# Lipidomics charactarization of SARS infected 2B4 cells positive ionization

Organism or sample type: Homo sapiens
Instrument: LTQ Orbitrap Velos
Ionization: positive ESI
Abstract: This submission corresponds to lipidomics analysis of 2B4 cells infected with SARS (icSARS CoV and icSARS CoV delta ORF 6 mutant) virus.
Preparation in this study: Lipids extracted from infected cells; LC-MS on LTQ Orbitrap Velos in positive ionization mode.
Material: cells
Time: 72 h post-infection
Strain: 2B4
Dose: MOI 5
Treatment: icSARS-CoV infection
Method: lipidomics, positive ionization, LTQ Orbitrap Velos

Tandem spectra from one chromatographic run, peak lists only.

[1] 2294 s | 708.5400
{"data": [[184.0358, 100], [185.0050, 33], [185.9967, 14], [652.4434, 3]]}

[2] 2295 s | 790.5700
{"data": [[184.0314, 29], [524.3083, 3], [605.5597, 81], [606.3077, 3], [649.5339, 100]]}

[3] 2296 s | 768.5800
{"data": [[183.9966, 100], [184.9854, 25], [185.9839, 11], [625.5117, 2], [627.5359, 23], [751.4717, 4]]}

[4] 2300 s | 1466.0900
{"data": [[706.6091, 3], [707.5306, 4], [708.5925, 2], [732.5347, 53], [733.5422, 100], [734.5513, 55], [746.6111, 7], [747.5537, 15], [748.5516, 7], [758.5557, 4], [759.5852, 6], [760.5356, 3], [915.6017, 3], [916.7169, 5], [917.7325, 3], [1407.1294, 6]]}

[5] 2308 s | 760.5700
{"data": [[184.0278, 100], [184.9971, 30], [186.0237, 11]]}

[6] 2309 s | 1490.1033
{"data": [[732.5834, 90], [733.2692, 3], [746.6006, 13], [758.6049, 100], [772.6138, 13], [783.6128, 2], [915.6625, 5], [941.7294, 6], [1431.1661, 6]]}

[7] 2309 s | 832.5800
{"data": [[184.0118, 100], [522.4102, 2], [633.5869, 3], [647.5749, 8], [648.5773, 8], [649.5135, 3], [771.5076, 4], [772.4985, 57], [773.4993, 26]]}

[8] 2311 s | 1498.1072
{"data": [[706.6157, 3], [716.6052, 3], [732.5362, 50], [746.5402, 11], [766.5361, 100], [780.5735, 10], [792.5814, 4], [915.5967, 6], [949.6674, 2], [1439.0000, 4]]}

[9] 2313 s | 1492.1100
{"data": [[732.5667, 56], [733.5692, 87], [734.5712, 51], [746.6504, 6], [747.5442, 10], [748.5872, 7], [758.5956, 59], [759.5730, 100], [760.5620, 62], [772.6644, 6], [773.6143, 15], [774.6237, 8], [818.7747, 2], [915.7844, 3], [916.6342, 6], [917.6498, 4], [941.6306, 2], [942.7316, 4], [943.6918, 4], [1433.1537, 11]]}

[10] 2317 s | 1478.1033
{"data": [[720.5622, 85], [732.5663, 18], [734.6218, 15], [746.5543, 21], [758.5604, 100], [759.3520, 5], [760.5844, 4], [772.5684, 14], [903.5928, 6], [941.7065, 7], [1419.0604, 7]]}

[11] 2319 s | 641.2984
{"data": [[249.1704, 3], [267.1891, 56], [339.9646, 19], [624.1780, 100]]}

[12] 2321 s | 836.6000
{"data": [[184.0192, 100], [185.0195, 22], [186.0069, 5], [651.5303, 18]]}
